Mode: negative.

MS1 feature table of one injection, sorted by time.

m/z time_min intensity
406.270 15.40 3.0e1
118.928 15.40 2.6e1
299.777 15.40 1.8e1
272.785 15.41 2.2e1
925.214 15.42 2.2e1
184.862 15.42 1.8e1
973.380 15.42 5.1e0
197.857 15.42 2.0e1
316.783 15.42 1.5e1
485.284 15.43 2.7e1
176.855 15.43 2.0e1
531.114 15.43 1.1e1
184.867 15.45 2.3e1
137.009 15.45 8.5e0
114.934 15.46 3.4e1
390.700 15.46 1.6e1
1001.252 15.46 1.2e1
926.224 15.47 1.3e1
288.784 15.47 1.2e1
407.271 15.47 1.2e1
628.445 15.48 1.3e1
699.476 15.48 1.2e1
306.756 15.48 1.1e1
406.277 15.49 2.7e1
421.216 15.49 1.3e1
326.187 15.49 6.1e0
263.166 15.50 2.0e1
805.597 15.50 1.3e1
483.336 15.51 1.9e1
123.901 15.51 1.4e1
348.732 15.51 9.1e0
201.855 15.52 2.7e1
274.784 15.53 3.0e1
210.824 15.53 1.6e1
198.862 15.53 1.5e1
653.480 15.53 6.7e0
406.266 15.53 3.5e1
234.821 15.53 2.0e1
685.470 15.53 1.0e1
628.435 15.56 1.2e1
926.185 15.57 1.2e1
471.325 15.58 1.1e1
274.788 15.59 3.0e1
102.937 15.59 2.1e1
421.225 15.59 1.6e1
741.468 15.61 2.7e1
360.714 15.61 8.2e0
339.201 15.62 1.3e1
190.851 15.62 1.1e1
488.630 15.62 6.1e0
276.782 15.63 1.7e1
341.711 15.63 1.2e1
287.787 15.63 1.0e1
191.849 15.63 8.1e0
174.863 15.64 2.5e1
325.185 15.64 3.4e1
476.186 15.64 1.7e1
407.265 15.65 1.3e1
141.924 15.65 1.3e1
274.782 15.67 2.9e1
135.895 15.68 1.4e1
208.824 15.69 1.4e1
316.780 15.69 1.3e1
326.185 15.69 9.0e0
222.840 15.69 6.5e0
274.787 15.69 2.3e1
390.703 15.69 1.0e1
183.860 15.70 1.6e1
272.794 15.71 2.5e1
707.462 15.71 2.2e1
197.859 15.73 1.5e1
306.750 15.73 1.4e1
109.941 15.73 8.1e0
141.927 15.74 1.2e1
299.246 15.75 7.4e0
118.903 15.76 1.5e1
217.852 15.76 1.2e1
272.787 15.77 1.9e1
714.162 15.77 1.8e1
494.099 15.77 1.4e1
201.855 15.80 3.5e1
325.183 15.80 3.5e1
465.323 15.80 1.9e1
467.310 15.80 1.9e1
707.449 15.80 2.7e1
135.896 15.80 1.3e1
160.915 15.81 1.0e1
183.853 15.82 1.7e1
1001.250 15.82 1.2e1
395.249 15.82 9.8e0
646.566 15.82 6.1e0
613.388 15.83 3.3e1
357.155 15.83 2.4e1
713.154 15.83 2.1e1
297.774 15.83 9.3e0
102.952 15.84 1.1e1
408.678 15.84 1.1e1
184.863 15.86 3.0e1
102.934 15.86 1.9e1
126.927 15.86 1.2e1
